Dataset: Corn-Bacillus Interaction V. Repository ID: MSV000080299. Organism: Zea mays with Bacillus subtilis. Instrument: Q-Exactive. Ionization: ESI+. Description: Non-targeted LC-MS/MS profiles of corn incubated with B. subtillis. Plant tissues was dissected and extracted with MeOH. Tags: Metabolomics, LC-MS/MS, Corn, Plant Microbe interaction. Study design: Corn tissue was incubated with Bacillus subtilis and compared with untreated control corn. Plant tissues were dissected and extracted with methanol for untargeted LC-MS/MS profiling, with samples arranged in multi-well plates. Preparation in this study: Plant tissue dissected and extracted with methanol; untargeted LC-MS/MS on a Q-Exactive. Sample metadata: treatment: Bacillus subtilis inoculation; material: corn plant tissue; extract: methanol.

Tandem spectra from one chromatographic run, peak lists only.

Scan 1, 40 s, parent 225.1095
84.9608 / 22
90.9776 / 17
93.0708 / 15
155.0599 / 17
155.9766 / 8
162.0096 / 24
165.0444 / 29
165.0552 / 10
180.0669 / 12
184.9720 / 15
203.9416 / 15
208.0611 / 30
208.9468 / 12
225.1099 / 100

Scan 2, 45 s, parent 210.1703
84.9605 / 52
88.9533 / 18
93.0708 / 45
95.0864 / 22
118.0504 / 21
137.0612 / 35
151.0405 / 39
164.0725 / 40
167.0721 / 40
186.9664 / 25
187.0301 / 40
192.1017 / 100
205.0408 / 22
205.9295 / 16

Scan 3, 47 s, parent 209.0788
84.9599 / 100
102.9713 / 22
118.0511 / 25
121.0660 / 11
125.9869 / 11
143.9986 / 26
149.0596 / 61
151.0411 / 34
186.9677 / 33
186.9940 / 22
187.0301 / 20
192.1045 / 65
203.9410 / 27
209.0817 / 65

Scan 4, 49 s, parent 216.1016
81.0337 / 21
130.0327 / 4
155.0711 / 7
157.0261 / 100
158.0312 / 10
171.0347 / 4
172.0369 / 4
189.0462 / 11
192.9503 / 5
193.9493 / 8
194.9434 / 75
198.0933 / 8
207.0569 / 9
216.1013 / 28

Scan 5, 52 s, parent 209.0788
84.9598 / 100
102.9712 / 21
105.0710 / 11
107.0502 / 10
118.0507 / 20
143.9970 / 40
149.0598 / 56
151.0408 / 22
167.0718 / 12
186.9676 / 27
186.9940 / 25
187.0304 / 23
192.1019 / 98
209.0784 / 64

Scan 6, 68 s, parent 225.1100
84.9607 / 17
90.9775 / 18
93.0707 / 15
121.0657 / 6
155.0590 / 6
162.0095 / 20
165.0436 / 22
165.0566 / 20
170.0835 / 7
180.0672 / 7
184.9697 / 23
203.9400 / 11
208.0604 / 29
225.1095 / 100

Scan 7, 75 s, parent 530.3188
88.1116 / 5
100.0401 / 6
100.0767 / 27
193.0623 / 6
243.1379 / 12
252.9422 / 6
260.1605 / 59
270.1491 / 24
271.9081 / 6
288.1597 / 14
398.3658 / 7
530.3179 / 100

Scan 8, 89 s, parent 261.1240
84.9605 / 20
90.9775 / 23
98.0610 / 19
107.0503 / 23
116.0537 / 7
136.0758 / 100
137.0805 / 7
147.0455 / 5
155.0837 / 19
233.1302 / 6
237.9123 / 36
240.0213 / 9
258.0319 / 14
261.1250 / 76

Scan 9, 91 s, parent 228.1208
84.9605 / 1
128.9521 / 3
146.9620 / 1
155.0591 / 3
163.9406 / 8
165.0930 / 2
167.0728 / 7
170.0812 / 6
181.9510 / 7
192.0674 / 2
197.0421 / 17
200.9207 / 2
218.9315 / 2
228.1207 / 100

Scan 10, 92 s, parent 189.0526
84.9606 / 11
88.9535 / 12
105.9630 / 26
115.0391 / 22
116.9664 / 38
121.9671 / 8
137.9881 / 5
138.9878 / 10
139.9822 / 52
154.9707 / 5
165.9840 / 16
166.9839 / 26
167.9769 / 100
170.0625 / 9

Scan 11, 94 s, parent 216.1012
84.9603 / 5
123.0818 / 10
141.0562 / 12
155.0719 / 12
157.0260 / 100
158.0313 / 11
176.9742 / 12
183.1016 / 27
192.9500 / 5
194.9433 / 67
198.0942 / 17
199.0970 / 5
212.9558 / 5
216.1015 / 48

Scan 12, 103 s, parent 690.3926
100.0401 / 7
100.0756 / 40
165.0679 / 7
193.0636 / 19
211.0744 / 8
243.1336 / 30
243.1738 / 9
260.1596 / 55
261.1655 / 7
270.1443 / 35
280.1304 / 5
288.1594 / 19
638.3881 / 5
690.3926 / 100

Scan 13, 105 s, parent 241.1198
86.0972 / 1
123.0452 / 1
140.0482 / 2
155.0717 / 1
165.1037 / 2
177.1048 / 3
180.0912 / 3
181.0975 / 13
193.0986 / 1
194.9462 / 3
211.1111 / 5
223.1121 / 2
224.0590 / 2
241.1186 / 100

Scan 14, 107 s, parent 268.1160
81.0706 / 19
84.9603 / 31
103.0759 / 24
117.0556 / 20
136.0631 / 70
145.0666 / 20
161.0618 / 62
205.1236 / 21
209.0812 / 30
228.9166 / 29
232.7655 / 19
251.0930 / 25
251.1305 / 100
253.1667 / 22

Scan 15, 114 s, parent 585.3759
84.0817 / 15
102.0914 / 100
103.0954 / 4
123.1180 / 14
128.1084 / 4
145.0508 / 3
184.1719 / 2
202.1102 / 29
217.8912 / 3
227.2681 / 2
284.1859 / 18
385.2766 / 12
473.9709 / 3
585.3755 / 66

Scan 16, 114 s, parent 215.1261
84.9605 / 7
95.0862 / 2
107.0862 / 5
109.1021 / 3
123.0813 / 5
155.0711 / 2
157.0260 / 34
176.9404 / 6
181.0878 / 3
196.9916 / 3
198.0932 / 2
199.0980 / 2
204.9357 / 2
215.1255 / 100

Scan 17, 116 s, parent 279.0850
80.9485 / 40
84.9603 / 43
95.0861 / 25
147.0811 / 28
149.0253 / 100
200.9208 / 29
218.9323 / 29
219.1060 / 24
221.0823 / 27
228.9150 / 27
234.9644 / 29
237.9109 / 24
256.9109 / 35
263.0950 / 34

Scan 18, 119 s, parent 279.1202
80.9484 / 20
84.9606 / 85
149.0252 / 100
165.0940 / 20
173.0613 / 20
200.9210 / 56
216.9528 / 22
218.9319 / 25
219.0608 / 62
221.0831 / 26
228.9164 / 24
248.0553 / 34
262.1822 / 34
263.1314 / 26

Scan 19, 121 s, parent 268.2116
84.9604 / 33
95.0864 / 12
103.0760 / 23
121.1023 / 14
123.0417 / 77
133.1025 / 18
136.0635 / 36
173.0974 / 16
181.0836 / 100
209.1188 / 15
228.9160 / 17
233.1191 / 26
251.1286 / 26
268.2152 / 52

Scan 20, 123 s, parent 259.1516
84.9603 / 4
95.0862 / 2
97.0655 / 2
102.0088 / 2
137.0975 / 2
172.9547 / 4
179.1080 / 2
195.9705 / 3
213.0280 / 2
225.1145 / 2
237.9084 / 14
254.2253 / 2
255.9224 / 2
259.1513 / 100

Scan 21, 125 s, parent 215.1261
83.0498 / 3
84.9605 / 8
85.0657 / 3
95.0861 / 4
101.0601 / 3
111.0449 / 3
137.0968 / 3
155.0723 / 8
157.0259 / 36
158.9293 / 3
176.9408 / 8
179.1083 / 5
193.9496 / 3
215.1257 / 100

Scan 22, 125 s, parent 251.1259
84.9604 / 8
104.1071 / 23
119.0864 / 4
121.0657 / 4
147.0818 / 5
189.1294 / 4
200.9212 / 11
207.1030 / 4
210.9535 / 9
225.1264 / 5
228.9174 / 6
232.9312 / 5
233.0460 / 4
251.1252 / 100

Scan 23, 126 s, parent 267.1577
107.0864 / 6
123.0430 / 18
135.0814 / 6
136.0631 / 11
161.0973 / 6
163.0764 / 6
177.0922 / 7
189.0924 / 5
220.9086 / 5
221.1216 / 6
249.1142 / 6
251.0939 / 5
251.1310 / 12
267.1605 / 100

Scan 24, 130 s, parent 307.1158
84.9609 / 3
97.0659 / 3
119.0132 / 3
119.0867 / 4
130.0872 / 4
137.0608 / 5
177.0571 / 4
191.0722 / 6
231.1032 / 3
245.1203 / 4
247.1338 / 6
289.1454 / 5
299.6734 / 3
307.1194 / 100

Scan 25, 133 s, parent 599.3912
81.0707 / 5
84.0815 / 20
102.0913 / 100
123.1178 / 11
140.0692 / 6
170.8622 / 5
179.1201 / 6
216.1265 / 27
257.2285 / 5
298.2025 / 10
385.2769 / 8
416.2335 / 7
587.1274 / 5
599.3896 / 57

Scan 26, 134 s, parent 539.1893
175.0390 / 29
363.3079 / 6
367.2234 / 6
539.1868 / 100

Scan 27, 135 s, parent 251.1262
104.1080 / 32
105.0709 / 7
121.0295 / 5
121.1026 / 6
145.1027 / 8
187.1142 / 6
193.0886 / 6
205.1245 / 12
210.9541 / 6
218.9314 / 7
228.9174 / 16
232.9306 / 6
233.0844 / 5
251.1254 / 100

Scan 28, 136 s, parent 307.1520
119.0668 / 2
123.0818 / 2
130.0878 / 21
133.1022 / 2
135.0812 / 2
177.0565 / 12
203.0741 / 3
207.1057 / 2
227.0728 / 4
264.1829 / 3
289.1460 / 9
291.0924 / 3
291.1241 / 4
307.1561 / 100

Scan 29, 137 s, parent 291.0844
81.0707 / 2
84.9603 / 4
102.0561 / 2
123.1190 / 2
147.0917 / 14
177.0564 / 3
206.0551 / 31
228.9168 / 3
232.9301 / 6
251.1279 / 2
257.0500 / 2
261.0752 / 3
273.0810 / 4
291.0882 / 100

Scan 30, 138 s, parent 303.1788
78.9158 / 2
84.9604 / 4
86.0973 / 5
90.9770 / 5
120.0667 / 5
123.1186 / 2
124.0171 / 2
303.1770 / 100

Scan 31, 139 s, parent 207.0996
84.9598 / 100
102.9702 / 21
120.9808 / 9
125.9862 / 17
143.9968 / 46
149.0598 / 9
161.0121 / 2
161.0595 / 5
162.0073 / 4
166.0498 / 14
166.0864 / 3
184.9691 / 2
189.0545 / 8
207.0987 / 11

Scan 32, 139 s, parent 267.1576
109.0659 / 9
115.0754 / 23
133.1029 / 10
135.0819 / 9
149.0979 / 9
151.0389 / 30
189.1296 / 10
191.0727 / 14
191.1094 / 11
219.0651 / 18
231.1413 / 12
249.1522 / 9
251.1312 / 11
267.1607 / 100

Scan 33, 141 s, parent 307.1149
95.0864 / 6
99.0449 / 8
107.0868 / 10
123.1181 / 9
173.0975 / 8
177.0544 / 42
203.0731 / 7
211.0775 / 21
215.1077 / 8
225.0924 / 9
245.1193 / 9
289.1454 / 7
291.1613 / 10
307.1187 / 100

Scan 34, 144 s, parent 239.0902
89.0606 / 10
95.0862 / 4
103.0754 / 100
119.0863 / 4
121.1021 / 4
147.1034 / 17
154.1246 / 11
175.1134 / 4
179.1083 / 4
193.1252 / 5
196.1341 / 17
221.1190 / 5
223.1569 / 12
239.0921 / 83

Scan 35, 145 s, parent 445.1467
86.0925 / 4
89.0604 / 6
105.0329 / 5
140.0697 / 25
150.8438 / 6
352.8513 / 7
367.3479 / 6
445.1447 / 100

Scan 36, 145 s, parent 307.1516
81.0707 / 8
99.0449 / 3
101.0604 / 4
116.1080 / 5
123.1180 / 4
124.0878 / 3
151.0404 / 4
200.1492 / 12
202.1088 / 3
245.1209 / 4
289.1455 / 4
291.1294 / 3
291.1607 / 4
307.1561 / 100

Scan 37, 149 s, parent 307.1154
81.0707 / 6
93.0707 / 5
95.0499 / 5
95.0860 / 6
99.0450 / 5
116.0714 / 6
135.0815 / 6
151.0771 / 5
217.1246 / 6
220.9108 / 5
245.1202 / 6
289.1453 / 8
291.1606 / 6
307.1187 / 100

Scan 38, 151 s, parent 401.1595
86.0969 / 4
87.0450 / 4
201.0572 / 7
232.9321 / 4
241.1701 / 4
250.9417 / 5
257.8188 / 4
309.1526 / 5
312.8796 / 4
329.1799 / 4
383.1459 / 5
401.1577 / 100

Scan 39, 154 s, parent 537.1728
140.0693 / 7
175.0365 / 45
176.0416 / 5
247.0117 / 6
320.8046 / 6
463.8647 / 7
507.1667 / 16
537.1719 / 100

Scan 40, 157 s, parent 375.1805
87.0799 / 5
98.0609 / 3
157.1084 / 20
159.0336 / 6
174.0549 / 100
175.0608 / 12
177.0418 / 37
178.0480 / 6
184.1192 / 34
200.1141 / 57
201.1198 / 5
228.1106 / 4
344.1594 / 11
375.1777 / 43

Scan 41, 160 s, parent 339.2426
80.9484 / 5
81.0709 / 4
85.0657 / 4
87.0449 / 3
89.0598 / 100
99.0452 / 4
101.0603 / 4
119.0864 / 4
147.1035 / 14
149.0982 / 3
205.0873 / 4
305.1430 / 5
305.1779 / 5
323.1529 / 5

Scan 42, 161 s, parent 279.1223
81.0708 / 34
84.9604 / 33
86.0973 / 34
149.0251 / 49
159.1190 / 41
161.0980 / 31
173.1349 / 34
215.1108 / 35
217.1228 / 53
233.1202 / 34
234.9652 / 34
261.0417 / 27
263.1272 / 81
279.1250 / 100

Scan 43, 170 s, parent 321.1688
81.0707 / 6
84.9607 / 6
103.0764 / 15
105.0709 / 6
117.0922 / 7
119.0863 / 6
131.0704 / 62
157.1029 / 7
217.1246 / 7
277.1483 / 8
287.1329 / 7
305.1432 / 9
305.1766 / 12
321.1729 / 100

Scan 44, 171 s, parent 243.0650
121.1024 / 11
141.0717 / 31
159.0807 / 16
169.0648 / 94
170.0683 / 13
187.0752 / 100
188.0788 / 18
193.1252 / 8
197.0151 / 9
211.1281 / 23
215.0739 / 10
227.1315 / 9
230.1062 / 27
243.0649 / 96

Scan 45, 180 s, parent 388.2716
86.0972 / 100
89.0604 / 30
109.0654 / 28
120.0821 / 98
133.0870 / 33
135.0817 / 30
137.0609 / 50
151.0404 / 78
151.0766 / 33
166.0882 / 30
307.1956 / 36
331.2126 / 70
343.1945 / 46
371.1898 / 38

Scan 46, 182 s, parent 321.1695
93.0705 / 9
95.0861 / 9
99.0812 / 9
121.1019 / 18
145.1024 / 8
159.1181 / 9
243.1418 / 9
257.0718 / 18
257.1202 / 8
259.1357 / 10
303.1618 / 11
305.1425 / 22
305.1771 / 10
321.1725 / 100

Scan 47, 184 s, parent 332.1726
81.0706 / 7
93.0706 / 3
95.0857 / 5
107.0862 / 3
121.1022 / 3
137.0608 / 3
149.0617 / 3
157.1086 / 100
158.1141 / 3
174.0573 / 10
269.1560 / 3
291.1260 / 3
315.1633 / 7
332.1739 / 23

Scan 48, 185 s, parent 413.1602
87.0448 / 2
89.0597 / 28
97.0654 / 2
109.0657 / 3
109.1022 / 2
123.0817 / 2
133.0868 / 2
145.1024 / 2
147.1033 / 9
202.0630 / 27
205.1460 / 2
250.9418 / 2
410.6548 / 2
413.1576 / 100

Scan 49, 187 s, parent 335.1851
85.0654 / 7
95.0862 / 15
101.0608 / 18
109.0660 / 17
119.0868 / 7
121.1019 / 14
135.0816 / 12
147.0820 / 7
159.1190 / 7
161.0976 / 8
259.1358 / 9
299.1693 / 7
319.1588 / 18
335.1881 / 100

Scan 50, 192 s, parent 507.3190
81.0707 / 6
89.0602 / 6
95.0865 / 5
105.0708 / 4
121.1019 / 5
137.0608 / 6
140.0697 / 11
149.0975 / 7
177.0565 / 4
507.3179 / 100

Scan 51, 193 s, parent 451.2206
121.0299 / 5
130.0878 / 27
135.0818 / 6
140.0694 / 8
161.0978 / 4
191.0610 / 8
218.7965 / 4
249.1039 / 8
289.1361 / 7
307.1457 / 15
347.1741 / 25
405.2160 / 100
406.2204 / 29
451.2180 / 6

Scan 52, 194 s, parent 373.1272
86.0971 / 14
95.0862 / 18
123.0450 / 11
137.0615 / 23
149.0615 / 22
151.0390 / 100
153.0566 / 21
161.0614 / 10
177.0547 / 31
178.0623 / 83
179.0720 / 21
189.0559 / 16
196.0731 / 67
203.0722 / 18

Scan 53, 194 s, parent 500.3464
87.0448 / 4
89.0598 / 100
107.0864 / 3
115.0763 / 7
119.0861 / 5
121.1023 / 6
133.0876 / 21
133.1021 / 4
140.0700 / 19
153.8601 / 3
157.1033 / 4
175.1147 / 4
177.1122 / 32
448.3566 / 4

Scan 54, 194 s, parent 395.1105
95.0862 / 35
109.1021 / 30
119.0866 / 34
137.0616 / 28
200.0469 / 100
201.0549 / 92
218.0583 / 87
227.1088 / 28
257.0829 / 38
311.0632 / 82
317.1792 / 35
361.1700 / 63
369.1071 / 37
377.2358 / 63

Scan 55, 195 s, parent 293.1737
81.0707 / 22
93.0708 / 23
95.0864 / 19
101.0608 / 30
107.0504 / 25
107.0867 / 25
119.0868 / 19
211.0788 / 19
231.1422 / 22
237.0914 / 64
251.1067 / 89
252.1141 / 24
275.1671 / 18
293.1771 / 100

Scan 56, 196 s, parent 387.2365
86.0972 / 1
89.0605 / 2
119.0871 / 1
121.1019 / 1
123.0810 / 1
133.0867 / 1
167.0723 / 1
189.0932 / 1
325.1835 / 1
343.1953 / 1
369.2112 / 1
371.1899 / 2
371.2263 / 1
387.2354 / 100

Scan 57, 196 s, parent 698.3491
107.0860 / 4
140.0702 / 3
396.1715 / 13
698.3464 / 100

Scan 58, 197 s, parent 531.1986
80.0552 / 3
89.0605 / 11
97.0658 / 4
133.0874 / 12
140.0690 / 8
175.1134 / 3
177.1138 / 4
187.1109 / 3
336.1389 / 30
337.1400 / 10
447.3499 / 4
501.1930 / 6
502.2067 / 3
531.1985 / 100

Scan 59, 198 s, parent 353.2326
95.0862 / 3
107.0864 / 3
109.0656 / 3
109.1020 / 3
121.1023 / 4
123.0819 / 3
137.0615 / 10
159.1183 / 3
230.1402 / 21
231.1441 / 4
273.1538 / 3
308.9038 / 11
319.1929 / 3
353.2296 / 100

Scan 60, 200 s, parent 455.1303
85.0651 / 4
89.0598 / 100
90.0638 / 4
93.0705 / 4
105.0709 / 5
115.0761 / 5
117.0922 / 5
130.0875 / 11
140.0694 / 5
145.1021 / 4
147.1034 / 22
230.0585 / 29
231.0636 / 8
447.3548 / 14
